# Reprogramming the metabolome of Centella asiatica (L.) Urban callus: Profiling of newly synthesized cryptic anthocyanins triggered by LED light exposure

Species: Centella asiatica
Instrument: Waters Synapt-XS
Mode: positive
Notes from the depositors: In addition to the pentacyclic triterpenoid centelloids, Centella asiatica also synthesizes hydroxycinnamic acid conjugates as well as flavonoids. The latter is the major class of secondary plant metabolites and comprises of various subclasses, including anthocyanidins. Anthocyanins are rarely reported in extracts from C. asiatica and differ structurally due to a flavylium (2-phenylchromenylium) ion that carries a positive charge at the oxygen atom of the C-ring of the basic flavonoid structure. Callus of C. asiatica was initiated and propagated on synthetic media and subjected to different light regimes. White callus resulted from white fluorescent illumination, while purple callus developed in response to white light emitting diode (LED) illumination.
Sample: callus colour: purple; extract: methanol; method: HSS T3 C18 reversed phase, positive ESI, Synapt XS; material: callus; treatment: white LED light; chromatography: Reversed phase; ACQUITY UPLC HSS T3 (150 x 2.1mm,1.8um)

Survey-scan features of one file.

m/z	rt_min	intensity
146.106	1.01	9.6e2
189.142	1.01	7.4e2
705.246	1.01	7.3e2
543.182	1.01	4.5e3
332.163	1.01	1.4e3
305.054	1.01	8.1e2
235.140	1.02	2.4e4
194.134	1.02	7.6e2
360.182	1.02	2.2e4
233.134	1.03	7.5e3
432.209	1.03	2.9e3
147.090	1.03	1.4e3
252.076	1.03	9.2e2
263.039	1.03	7.8e2
448.207	1.03	1.1e3
381.113	1.04	9.2e4
308.118	1.04	9.8e3
365.138	1.04	8.5e3
219.047	1.05	7.3e3
158.107	1.05	2.1e3
203.071	1.05	1.6e3
366.141	1.05	1.1e3
198.115	1.05	1.1e3
180.103	1.10	1.1e3
279.118	1.16	8.3e2
231.011	1.18	1.6e3
210.080	1.19	1.2e3
279.119	1.22	8.8e2
460.243	1.32	9.6e3
245.098	1.40	1.3e3
284.123	1.41	1.2e3
175.124	1.43	1.9e4
158.095	1.43	3.2e3
150.071	1.43	4.1e3
492.217	1.43	2.4e3
210.079	1.43	9.6e2
308.118	1.43	3.7e3
169.051	1.43	1.3e3
233.134	1.44	2.5e3
148.057	1.46	2.4e4
490.204	1.47	1.7e3
279.119	1.61	1.4e3
233.134	1.67	4.7e3
525.251	1.70	7.2e2
279.120	1.76	9.6e2
524.244	1.76	4.2e3
525.247	1.79	9.8e2
279.118	1.89	1.3e3
162.073	2.04	9.7e3
158.107	2.04	1.6e3
279.118	2.11	1.5e3
226.175	2.14	1.4e3
165.070	2.16	3.4e3
182.098	2.17	3.3e4
259.116	2.28	1.1e3
279.118	2.33	1.3e3
235.139	2.62	1.2e4
332.162	2.64	9.2e2
254.183	2.65	9.8e2
341.229	2.66	8.4e2
340.226	2.71	5.1e3
259.115	2.83	1.4e3
201.105	2.86	9.0e2
332.152	2.88	8.4e2
231.106	2.89	4.0e3
228.096	2.89	1.1e3
209.121	2.89	9.2e2
439.219	2.90	1.1e3
470.150	2.90	1.1e3
441.195	2.90	7.9e2
226.149	2.90	5.5e3
247.080	2.90	8.2e2
263.091	2.94	8.4e2
263.093	2.95	9.3e2
352.112	3.04	7.7e2
241.176	3.14	1.1e3
201.105	3.26	7.7e2
212.122	3.33	1.1e3
261.041	3.35	7.7e2
226.175	3.35	3.6e3
185.109	3.40	9.3e2
184.077	3.49	9.7e2
176.107	3.52	2.0e3
268.128	3.53	3.9e3
196.114	3.53	1.2e3
185.109	3.53	2.9e3
422.251	3.54	1.4e3
255.120	3.54	7.2e2
226.176	3.54	3.3e4
212.122	3.54	5.2e3
209.147	3.54	3.2e3
195.094	3.54	1.7e3
334.189	3.54	1.7e3
199.126	3.54	1.2e3
362.118	3.54	9.7e2
247.149	3.54	8.8e2
162.072	3.54	1.9e3
294.181	3.54	1.5e3
375.148	3.54	9.4e2
234.117	3.54	8.3e2
189.140	3.54	7.8e2
298.138	3.55	7.7e2
155.095	3.69	2.0e3
254.185	3.73	9.2e3
279.118	3.99	1.3e3
226.175	4.15	9.4e2
224.148	4.16	7.6e2
279.118	4.44	1.4e3
254.184	4.47	7.0e3
358.145	4.51	1.0e3
275.134	4.60	9.0e2
344.128	4.67	2.0e3
317.112	4.68	9.2e2
374.141	4.68	1.8e3
312.155	4.69	2.0e3
251.173	4.77	1.0e3
195.130	4.80	2.1e3
120.091	4.83	3.2e3
166.101	4.84	1.5e5
460.222	4.84	2.3e3
149.072	4.84	9.1e2
371.272	4.86	3.0e3
254.183	4.88	6.2e4
245.117	5.06	1.2e3
256.199	5.13	8.4e2
418.172	5.15	3.2e3
199.125	5.25	2.8e3
311.152	5.29	7.6e2
282.144	5.33	7.8e2
322.157	5.44	1.4e3
472.191	5.53	1.7e3
401.274	5.53	8.4e2
169.112	5.54	8.2e3
380.182	5.54	1.7e3
380.221	5.60	1.1e3
608.229	5.70	7.6e2
181.114	5.72	1.0e3
611.233	5.72	1.2e4
245.117	5.72	4.2e3
380.225	5.72	1.7e3
434.263	5.72	7.6e2
606.278	5.73	4.2e3
215.122	5.76	2.1e3
608.728	5.78	8.2e2
333.089	5.82	2.2e3
361.194	5.82	8.0e2
209.111	5.83	1.4e3
936.289	5.84	8.4e2
907.333	5.84	8.0e2
312.156	5.84	5.4e4
317.113	5.84	1.9e4
442.177	5.84	6.1e3
357.245	5.84	4.3e3
927.292	5.85	8.1e2
608.226	5.86	1.5e3
278.120	5.86	8.6e2
499.165	5.86	1.7e3
538.187	5.86	7.6e2
357.114	5.87	8.1e3
443.122	5.87	6.0e3
232.074	5.87	3.0e3
560.233	5.87	1.3e3
321.089	5.87	9.3e2
497.158	5.87	5.4e4
127.049	5.87	7.6e2
461.136	5.88	1.8e4
425.110	5.88	1.0e3
189.058	5.88	7.2e2
339.101	5.88	4.3e3
358.118	5.88	1.2e3
479.148	5.89	6.7e4
231.071	5.89	2.9e4
249.083	5.89	1.2e4
290.113	5.89	2.5e3
227.124	5.89	5.2e4
213.059	5.89	4.8e3
462.139	5.89	3.0e3
273.085	5.89	2.7e3
521.245	5.90	8.7e3
250.086	5.90	1.1e3
314.161	5.90	1.1e3
340.190	5.91	9.9e2
538.188	5.91	8.8e2
453.239	5.91	5.0e3
443.179	5.91	8.6e2
268.154	5.91	8.6e2
525.193	5.92	6.4e3
444.126	5.93	1.1e3
543.208	5.94	1.1e4
277.116	5.94	8.4e3
220.137	5.94	6.2e3
589.251	5.94	2.5e3
927.294	5.96	8.9e2
440.252	5.97	1.4e3
907.331	5.98	7.4e2
206.064	6.00	2.5e3
247.189	6.01	9.8e2
201.142	6.02	9.2e2
213.143	6.04	7.6e2
242.208	6.07	9.8e2
247.151	6.10	9.0e2
357.246	6.13	2.6e3
356.186	6.18	1.1e3
385.254	6.24	1.2e3
499.238	6.28	1.9e3
144.095	6.28	8.3e2
205.116	6.29	6.4e4
472.181	6.29	9.2e2
170.076	6.29	8.0e2
188.087	6.29	5.4e4
146.074	6.29	9.7e2
159.106	6.29	7.3e2
246.147	6.29	7.8e2
228.155	6.30	7.4e2
565.218	6.30	7.3e2
543.268	6.33	1.6e4
249.084	6.35	1.5e3
303.134	6.36	4.6e3
231.071	6.36	2.3e3
321.147	6.36	3.4e3
339.159	6.36	2.5e3
361.143	6.37	8.0e3
356.187	6.38	2.9e3
359.127	6.41	2.1e3
354.172	6.42	1.7e3
270.216	6.43	8.6e2
176.090	6.44	1.1e3
311.152	6.45	8.2e2
336.159	6.45	7.8e2
329.212	6.47	1.1e3
454.234	6.48	3.2e3
197.146	6.50	1.6e3
215.159	6.51	1.5e4
408.166	6.51	1.2e3
377.118	6.57	9.9e2
229.139	6.58	3.2e3
356.187	6.58	8.1e3
321.147	6.58	4.1e3
361.142	6.59	9.7e3
303.134	6.59	6.6e3
266.138	6.59	1.9e3
249.083	6.59	1.4e3
231.071	6.60	2.8e3
339.159	6.60	2.3e3
417.271	6.60	7.5e2
261.115	6.61	2.8e3
362.147	6.61	1.1e3
354.171	6.62	1.1e3
261.145	6.64	1.3e3
398.184	6.64	7.8e2
502.194	6.69	1.9e3
408.166	6.71	1.8e4
396.132	6.71	1.2e3
372.126	6.79	9.6e2
361.142	6.82	1.2e4
377.119	6.82	1.0e3
285.122	6.82	1.0e3
303.135	6.82	1.9e4
356.187	6.82	8.9e3
231.071	6.82	3.3e3
321.146	6.83	9.3e3
249.083	6.83	9.3e2
488.213	6.84	9.1e2
339.159	6.84	1.1e3
195.131	6.84	1.3e3
298.124	6.86	3.6e3
229.139	6.87	2.2e3
237.145	6.87	1.5e3
502.241	6.87	1.3e3
330.196	6.89	8.3e2
261.167	6.90	2.8e3
353.176	6.95	2.9e3
375.160	6.95	1.9e3
488.214	6.95	8.9e2
335.163	6.96	8.2e2
399.126	6.99	1.6e3
394.171	7.00	3.0e3
359.129	7.00	9.6e2
431.187	7.02	1.2e3
413.175	7.02	1.4e3
426.238	7.07	9.5e2
406.172	7.07	8.0e2
414.141	7.10	8.1e2
331.130	7.10	7.5e2
502.244	7.11	2.5e3
190.067	7.11	1.3e3
326.174	7.11	1.4e3
447.181	7.18	8.4e2
426.237	7.19	1.2e3
276.159	7.19	8.0e2
217.117	7.24	3.2e3
229.138	7.26	2.1e3
350.203	7.26	2.0e3
295.155	7.28	2.9e3
195.131	7.30	3.0e3
213.143	7.30	1.0e3
167.133	7.31	7.9e2
177.070	7.35	1.0e3
339.232	7.35	9.6e2
261.147	7.35	6.9e3
195.084	7.36	2.9e3
497.169	7.40	9.6e2
326.174	7.40	3.3e3
331.130	7.40	2.0e3
231.071	7.40	9.9e2
464.219	7.42	1.5e3
469.175	7.42	1.1e3
331.156	7.42	2.4e3
319.205	7.44	9.3e2
339.233	7.45	8.9e2
371.298	7.45	9.2e2
355.135	7.47	2.0e3
398.166	7.48	8.7e2
335.091	7.49	1.1e3
279.119	7.52	1.4e3
261.147	7.55	1.8e4
339.231	7.55	1.4e3
302.177	7.56	2.4e3
391.122	7.57	1.9e3
413.105	7.57	7.9e2
280.107	7.57	7.7e3
213.143	7.60	9.9e2
231.133	7.61	5.1e3
279.163	7.61	8.8e2
431.253	7.61	8.0e2
345.175	7.63	3.4e3
183.109	7.64	7.9e2
229.176	7.70	6.9e3
387.210	7.70	7.8e2
509.223	7.71	4.8e3
197.147	7.74	9.4e3
441.274	7.75	8.1e2
243.156	7.76	1.8e3
364.158	7.76	1.4e3
339.196	7.77	3.9e3
312.220	7.77	8.6e2
391.243	7.77	1.6e3
367.193	7.79	1.7e4
389.178	7.79	8.8e3
349.180	7.79	4.3e3
384.222	7.79	2.0e3
231.071	7.79	1.7e3
249.084	7.79	1.3e3
331.168	7.79	8.0e2
405.152	7.79	7.9e2
229.176	7.81	6.6e3
377.141	7.82	8.6e2
502.259	7.83	1.0e3
507.216	7.83	9.6e2
227.160	7.84	1.2e3
302.141	7.85	9.4e2
197.147	7.86	1.2e4
243.156	7.88	2.4e3
445.205	7.91	9.6e2
405.211	7.92	7.3e2
284.119	7.96	1.4e3
229.121	7.96	2.7e3
163.090	7.97	9.5e2
231.134	7.97	2.5e3
389.177	7.98	3.1e3
367.193	7.98	4.9e3
410.145	7.99	8.4e2
447.181	8.01	3.9e3
227.160	8.01	7.3e2
272.137	8.05	1.1e3
365.167	8.05	8.1e2
370.205	8.06	9.6e2
445.180	8.08	2.5e3
263.164	8.08	1.3e3
197.099	8.08	1.0e3
405.212	8.08	1.0e3
447.184	8.09	1.8e3
425.240	8.12	4.3e3
429.172	8.12	1.7e3
447.225	8.12	1.6e3
516.259	8.13	8.1e2
426.243	8.13	8.7e2
177.072	8.14	3.6e3
310.120	8.15	2.1e4
535.158	8.15	1.0e3
405.213	8.22	1.2e4
445.209	8.22	4.4e3
440.253	8.23	9.8e2
344.258	8.24	8.1e2
425.240	8.24	6.5e3
229.122	8.24	4.6e3
447.224	8.25	1.4e3
181.114	8.25	1.4e3
423.219	8.28	1.7e3
447.184	8.30	9.0e2
481.177	8.30	8.3e2
425.240	8.32	7.0e3
447.223	8.32	2.3e3
403.160	8.37	8.2e2
398.202	8.37	7.8e2
446.206	8.37	4.4e3
451.164	8.38	4.0e3
163.091	8.38	2.8e3
411.168	8.38	1.7e3
195.084	8.38	1.1e3
